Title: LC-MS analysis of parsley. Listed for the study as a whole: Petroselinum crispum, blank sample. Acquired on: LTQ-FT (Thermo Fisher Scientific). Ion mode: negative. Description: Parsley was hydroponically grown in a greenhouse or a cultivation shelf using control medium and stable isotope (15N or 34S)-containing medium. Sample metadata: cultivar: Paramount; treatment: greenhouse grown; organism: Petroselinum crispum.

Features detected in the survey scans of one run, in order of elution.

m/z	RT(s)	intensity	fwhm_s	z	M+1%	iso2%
1381.338	2995	2.8e4	53	-	-	-
147.032	2995	2.5e4	18	-	-	-
511.240	2995	2.2e4	23	-	-	-
334.881	2995	2.2e4	56	-	-	-
1125.349	2995	2.1e4	27	-	-	-
1429.283	3000	1.0e5	27	-	-	-
521.224	3000	9.2e4	23	1	32	-
1017.210	3000	4.6e4	36	2	134	-
649.299	3000	4.1e4	35	-	-	-
1018.232	3000	3.7e4	18	-	-	-
734.892	3000	1.7e4	23	-	-	-
729.097	3005	1.1e5	27	1	34	-
421.208	3005	9.9e4	18	-	-	-
413.219	3005	9.1e4	18	-	-	-
1299.284	3005	7.9e4	42	1	69	-
545.130	3005	4.4e4	27	-	-	-
777.221	3009	6.8e4	18	-	-	-
689.174	3014	7.8e4	17	1	27	-
607.333	3014	3.5e4	25	-	-	-
677.291	3014	2.6e4	17	-	-	-
1183.372	3018	1.4e5	17	-	-	-
445.208	3018	1.2e5	21	-	-	-
1127.380	3018	9.2e4	18	-	-	-
591.172	3018	6.7e4	40	-	-	-
519.317	3018	5.0e4	24	-	-	-
753.382	3018	4.9e4	30	-	-	-
489.104	3018	2.8e4	28	-	-	-
443.192	3023	9.6e4	24	1	21	-
565.322	3023	8.0e4	21	-	-	-
1117.512	3023	5.7e4	12	-	-	-
1093.338	3023	3.9e4	28	-	-	-
1185.376	3023	3.3e4	17	-	-	-
781.345	3023	1.6e4	25	-	-	-
1343.304	3026	6.7e4	19	-	-	-
1257.302	3026	6.0e4	21	-	-	-
681.369	3030	1.2e5	45	1	38	-
633.183	3030	9.3e4	22	1	39	-
703.280	3030	6.7e4	11	-	-	-
1126.276	3030	6.3e4	11	-	-	-
613.249	3030	5.5e4	17	-	-	-
551.138	3030	2.3e4	14	-	-	-
647.285	3030	2.2e4	42	-	-	-
999.290	3033	8.7e4	14	1	43	-
961.298	3033	6.3e4	24	1	60	-
1199.287	3033	4.6e4	21	-	-	-
1229.421	3033	3.1e4	17	-	-	-
1071.318	3037	1.0e5	17	1	56	-
1009.319	3037	5.1e4	14	-	-	-
373.187	3037	4.9e4	25	-	-	-
1051.195	3037	2.9e4	18	-	-	-
625.307	3037	2.8e4	14	-	-	-
521.133	3037	2.0e4	18	-	-	-
883.236	3037	1.9e4	14	-	-	-
1403.773	3040	1.2e5	14	-	-	-
1144.225	3040	9.0e4	14	2	133	-
481.171	3040	7.8e4	17	-	-	-
421.208	3040	7.8e4	17	-	-	-
1101.723	3040	4.6e4	18	-	-	-
842.173	3040	4.5e4	18	2	73	-
885.168	3040	3.7e4	18	-	-	-
1035.697	3040	3.3e4	18	-	-	-
1035.531	3040	3.1e4	14	-	-	-
356.487	3040	2.4e4	22	-	-	-
617.024	3040	2.2e4	34	-	-	-
417.174	3040	2.2e4	14	-	-	-
577.217	3040	1.8e4	21	-	-	-
580.099	3040	1.8e4	18	-	-	-
268.038	3040	1.5e4	18	-	-	-
1404.273	3044	8.6e4	14	-	-	-
1360.276	3044	7.3e4	18	1	84	-
1418.282	3044	4.4e4	14	-	-	-
615.073	3044	3.7e4	25	-	-	-
1207.259	3044	2.6e4	21	-	-	-
953.332	3047	7.1e4	15	-	-	-
617.151	3047	6.4e4	26	1	31	-
739.187	3047	6.3e4	18	-	-	-
963.312	3047	4.1e4	33	1	47	-
269.068	3047	1.3e4	22	-	-	-
611.255	3051	1.0e5	20	-	-	-
1033.275	3051	4.6e4	15	-	-	-
223.082	3051	1.0e4	41	-	-	-
705.201	3055	9.5e4	12	-	-	-
531.149	3055	2.9e4	16	-	-	-
509.226	3059	1.2e5	21	1	29	-
761.226	3059	8.0e4	17	-	-	-
597.183	3059	7.2e4	35	1	28	-
413.146	3059	4.6e4	23	-	-	-
661.273	3059	3.1e4	21	-	-	-
719.179	3059	2.4e4	27	-	-	-
735.307	3063	3.8e4	19	-	-	-
573.255	3063	1.3e4	23	-	-	-
567.341	3063	1.2e4	19	-	-	-
489.198	3068	1.5e5	23	1	27	-
443.192	3068	9.1e4	26	-	-	-
679.353	3068	4.7e4	38	1	39	-
995.339	3068	3.6e4	23	-	-	-
721.162	3068	3.4e4	46	-	-	-
1171.448	3068	2.7e4	19	-	-	-
469.230	3068	2.5e4	19	-	-	-
1003.457	3068	2.5e4	23	-	-	-
